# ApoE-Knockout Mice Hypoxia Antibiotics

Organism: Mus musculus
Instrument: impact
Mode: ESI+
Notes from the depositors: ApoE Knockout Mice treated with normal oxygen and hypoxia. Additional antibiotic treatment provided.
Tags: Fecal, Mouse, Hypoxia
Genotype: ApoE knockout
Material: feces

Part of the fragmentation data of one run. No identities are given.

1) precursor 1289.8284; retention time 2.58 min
391.2837|100% / 373.2731|97% / 355.2637|53% / 374.2775|36% / 357.2780|30% / 392.2871|18% / 356.2668|14% / 407.2783|10% / 358.2819|10% / 409.2938|9%
375.2839|8% / 783.5737|7% / 337.2546|6% / 413.3072|6% / 389.2677|6% / 393.2895|4% / 343.2624|4% / 405.2680|4% / 371.2594|4% / 784.5766|4%
408.2812|3% / 353.2516|3%

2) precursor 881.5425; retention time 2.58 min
355.2631|100% / 373.2728|93% / 391.2832|35% / 356.2660|28% / 357.2782|22% / 337.2517|21% / 374.2764|18% / 392.2857|12% / 371.2583|12% / 389.2692|11%
407.2767|11% / 159.1172|10% / 353.2482|9% / 207.1429|9% / 375.2805|8% / 473.3234|6% / 213.1674|6% / 372.2586|6% / 455.3138|5% / 161.1359|5%
343.2654|5% / 235.1697|5%

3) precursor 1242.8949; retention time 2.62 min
373.2750|100% / 426.3217|38% / 374.2778|27% / 817.5817|26% / 818.5839|12% / 355.2636|11% / 391.2846|10% / 427.3249|8% / 799.5703|4% / 375.2800|3%
819.5864|3% / 431.2764|3% / 356.2671|2% / 800.5734|2% / 392.2870|2%

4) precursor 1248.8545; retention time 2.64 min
431.2765|100% / 373.2736|68% / 374.2772|48% / 426.3201|37% / 427.3237|34% / 839.5623|28% / 355.2632|27% / 432.2800|27% / 818.5829|19% / 356.2663|17%
375.2794|16% / 840.5656|14% / 819.5881|13% / 449.2862|10% / 428.3265|10% / 817.5782|8% / 391.2834|8% / 841.5681|7% / 820.5911|6% / 357.2697|6%
392.2863|5% / 433.2827|5%

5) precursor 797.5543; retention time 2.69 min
355.2626|100% / 373.2722|45% / 357.2778|20% / 356.2665|19% / 371.2574|19% / 389.2681|14% / 353.2468|13% / 337.2513|10% / 245.1523|8% / 372.2614|7%
221.1532|6% / 261.1869|6% / 374.2736|5% / 159.1154|5% / 335.2414|5% / 213.1666|4% / 354.2564|4% / 319.2415|4% / 161.1320|4% / 390.2693|4%
119.0885|4% / 147.1173|3%

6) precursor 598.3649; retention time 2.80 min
180.1027|100% / 181.1056|21% / 303.1706|11% / 304.1734|6% / 124.0760|4% / 182.1076|4% / 470.2613|2% / 345.1774|2% / 305.1790|2%

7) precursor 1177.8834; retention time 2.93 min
357.2781|100% / 358.2823|30% / 375.2896|17% / 339.2662|8% / 184.0723|6% / 355.2613|5% / 243.2133|4% / 376.2884|4% / 147.1104|4% / 215.1794|3%
374.2744|3% / 223.1724|3% / 303.1608|3% / 373.2747|3% / 750.5852|3% / 247.1770|3% / 195.1362|3% / 539.2793|3% / 359.2832|3% / 389.1939|3%
788.3522|3% / 340.2691|2%

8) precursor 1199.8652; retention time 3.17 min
415.2820|100% / 416.2841|25% / 433.2914|18% / 807.5715|6% / 434.2939|5% / 417.2881|5% / 413.2634|4% / 357.2754|3% / 358.2841|3% / 808.5786|2%

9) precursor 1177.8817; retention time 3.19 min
357.2794|100% / 358.2821|22% / 375.2891|15% / 785.5905|12% / 786.5928|7% / 339.2679|5% / 376.2924|4% / 767.5797|3% / 359.2853|2%

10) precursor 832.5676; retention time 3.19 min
299.2575|100% / 440.2763|53% / 300.2609|22% / 422.2663|21% / 441.2794|15% / 357.2790|12% / 379.2260|9% / 268.2633|9% / 423.2701|5% / 401.3401|5%
358.2798|4% / 437.1931|4% / 198.0521|4% / 216.0616|4% / 155.0108|3% / 442.2846|2% / 402.3450|2% / 301.2617|2% / 380.2273|2%

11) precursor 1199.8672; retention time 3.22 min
415.2823|100% / 433.2922|23% / 416.2854|22% / 807.5720|14% / 808.5772|8% / 434.2955|6% / 417.2872|3% / 809.5779|2%

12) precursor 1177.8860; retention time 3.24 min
357.2805|100% / 358.2832|35% / 375.2901|23% / 785.5920|15% / 786.5947|7% / 339.2687|7% / 376.2926|5% / 359.2860|4% / 357.2396|3% / 767.5803|3%
393.2998|2%

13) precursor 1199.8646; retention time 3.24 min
415.2822|100% / 416.2849|26% / 433.2917|23% / 807.5718|18% / 808.5738|8% / 434.2951|7% / 417.2886|4% / 413.2650|3% / 809.5793|2%

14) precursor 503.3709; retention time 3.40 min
503.3686|100% / 485.3607|20% / 501.3540|12% / 486.3614|11% / 104.1039|10% / 184.0715|7% / 258.1052|7% / 213.1342|6% / 299.2503|6% / 134.1080|6%
361.2580|6% / 119.0868|6% / 322.2410|6% / 445.2285|6% / 220.1420|5% / 151.0031|5% / 222.0756|5% / 99.0789|5% / 147.1086|5% / 470.3621|5%
107.0901|5% / 353.2598|5%

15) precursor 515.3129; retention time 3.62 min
459.2473|100% / 104.1069|34% / 146.9819|24% / 313.2729|22% / 460.2504|11% / 478.3268|5% / 86.0964|5% / 415.2211|4% / 164.9918|3% / 314.2773|3%
184.0723|2%

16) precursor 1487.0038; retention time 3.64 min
496.3396|100% / 991.6712|46% / 497.3422|25% / 992.6735|25% / 184.0728|12% / 993.6750|10% / 104.1068|9% / 498.3457|5% / 478.3282|4% / 599.4373|3%
510.3518|2%

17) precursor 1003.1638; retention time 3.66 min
496.3396|100% / 518.3208|66% / 184.0738|39% / 104.1073|34% / 497.3444|27% / 459.2477|27% / 519.3252|19% / 991.6680|14% / 460.2470|7% / 992.6712|6%
478.3280|6% / 498.3439|6% / 520.3245|4% / 185.0775|3% / 510.3555|3% / 599.4314|3% / 508.3383|3% / 105.1110|3% / 461.2561|3% / 993.6751|2%
86.0966|2%

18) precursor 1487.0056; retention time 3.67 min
496.3398|100% / 991.6695|35% / 497.3417|25% / 992.6740|21% / 104.1073|17% / 184.0743|16% / 993.6788|12% / 518.3247|9% / 498.3453|7% / 599.4439|5%
1013.6537|5% / 519.3330|4% / 991.5317|3% / 478.3280|2% / 105.1101|2% / 1039.6782|2% / 459.2462|2% / 600.4439|2% / 510.3574|2% / 1487.0170|2%

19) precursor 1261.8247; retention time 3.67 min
518.3210|100% / 104.1064|47% / 519.3240|30% / 1013.6532|27% / 496.3377|26% / 459.2500|25% / 1014.6537|19% / 184.0744|14% / 497.3416|11% / 1011.1443|9%
460.2520|7% / 991.6816|6% / 510.3513|5% / 1015.6650|5% / 1012.1535|4% / 544.3369|3% / 522.3531|3% / 86.0931|3% / 1011.6537|3% / 1258.8147|3%
1010.6433|3% / 1016.6630|3%

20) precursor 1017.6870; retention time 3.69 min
184.0744|100% / 496.3400|44% / 522.3544|32% / 497.3426|12% / 104.1071|11% / 518.3215|11% / 1017.6844|10% / 523.3571|9% / 519.3230|5% / 185.0766|5%
459.2486|4% / 460.2526|2% / 478.3302|2% / 498.3474|2%

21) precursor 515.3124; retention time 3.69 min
459.2479|100% / 104.1070|38% / 146.9828|27% / 313.2736|26% / 460.2500|15% / 478.3292|4% / 314.2806|3% / 86.0954|3% / 164.9914|3% / 415.2242|3%
479.3338|2%

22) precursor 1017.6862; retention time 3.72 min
184.0740|100% / 496.3391|49% / 522.3533|39% / 104.1075|15% / 1017.6873|12% / 518.3204|11% / 523.3562|11% / 497.3417|9% / 544.3336|8% / 459.2466|8%
185.0772|7% / 519.3219|5% / 485.2609|5% / 545.3385|4% / 520.3330|4% / 460.2535|4% / 478.3247|3% / 146.9854|3% / 339.2901|3% / 186.0773|3%
505.3415|2% / 524.3616|2%

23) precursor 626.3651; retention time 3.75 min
623.0322|100% / 624.0331|28% / 541.0087|10% / 292.3056|10% / 542.0053|9% / 534.3214|9% / 394.9757|8% / 331.9499|7% / 559.0178|7% / 540.0087|7%
293.3021|6% / 393.9634|6% / 187.1443|6% / 622.0251|6% / 184.0776|5% / 165.0936|5% / 289.9466|5% / 415.9840|5% / 535.3223|5% / 288.9341|4%
412.6514|4% / 332.9611|4%

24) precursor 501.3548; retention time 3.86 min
501.3535|100% / 104.1096|10% / 443.2508|10% / 104.0977|10% / 499.3350|8% / 184.0756|8% / 445.2611|8% / 499.3697|7% / 185.0743|6% / 187.0892|6%
316.0229|6% / 485.3022|6% / 498.3542|6% / 159.1237|5% / 266.0940|5% / 156.0465|5% / 371.7073|5% / 402.1889|5% / 205.1421|5% / 252.1006|5%
126.0217|4% / 135.0738|4%

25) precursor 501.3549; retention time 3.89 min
501.3523|100% / 499.3765|10% / 104.1078|10% / 445.2723|8% / 443.2411|8% / 186.0814|8% / 105.1104|7% / 89.0565|6% / 155.0902|6% / 118.0699|6%
106.0704|6% / 185.0768|6% / 294.0355|6% / 439.2596|6% / 133.0103|6% / 275.1978|6% / 127.9403|5% / 147.0750|5% / 161.1301|5% / 175.0756|5%
482.2929|5% / 83.0518|5%

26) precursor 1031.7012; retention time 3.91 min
522.3533|100% / 510.3531|74% / 184.0738|65% / 104.1054|61% / 523.3586|38% / 511.3567|29% / 1031.7004|29% / 544.3295|26% / 486.2622|17% / 545.3465|16%
524.3646|15% / 510.2378|14% / 86.0972|13% / 518.2640|12% / 293.2143|11% / 532.3358|10% / 104.0781|10% / 191.1382|10% / 226.0161|10% / 519.3177|10%
702.2481|10% / 313.2676|9%

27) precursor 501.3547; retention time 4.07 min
501.3550|100% / 499.3420|25% / 485.3603|12% / 499.3766|12% / 184.0752|11% / 185.0800|9% / 251.1877|7% / 392.7325|7% / 383.3534|7% / 125.0935|6%
151.1550|6% / 168.0966|6% / 184.1201|6% / 207.1044|6% / 327.3049|6% / 155.1101|6% / 166.0862|6% / 486.3666|6% / 81.9899|6% / 270.8808|6%
343.2305|6% / 121.0946|5%

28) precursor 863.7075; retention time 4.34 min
443.3485|100% / 444.3525|48% / 546.3506|38% / 487.2737|32% / 547.3579|19% / 184.0779|16% / 488.2853|13% / 585.2041|11% / 524.3767|11% / 548.3472|10%
465.2395|10% / 133.0861|8% / 472.9147|8% / 268.0108|8% / 440.3000|8% / 710.8179|8% / 505.7722|8% / 526.9987|8% / 275.1582|7% / 104.1069|7%
288.9799|7% / 379.1928|7%

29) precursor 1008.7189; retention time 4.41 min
546.3520|100% / 487.2801|40% / 104.1072|27% / 547.3545|25% / 488.2837|11% / 524.3705|10% / 548.3636|9% / 184.0740|7% / 520.5099|5% / 448.1311|3%
506.4865|3% / 211.1475|3% / 480.2850|3% / 486.9881|3% / 546.2649|3% / 105.1119|3% / 506.3634|3% / 86.0989|3% / 489.2758|3% / 239.2267|2%
255.0845|2% / 502.3518|2%

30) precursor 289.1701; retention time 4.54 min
198.1149|100% / 199.1193|39% / 197.1073|24% / 183.1047|21% / 289.1682|14% / 182.0956|13% / 167.0714|11% / 180.0811|9% / 184.8858|9% / 119.0631|7%
107.0676|7% / 168.0821|7% / 93.0622|7% / 88.9664|6% / 272.1541|6% / 217.1096|6% / 93.0315|6% / 156.0850|6% / 245.9136|6% / 144.0734|6%
199.0681|6% / 148.0792|4%
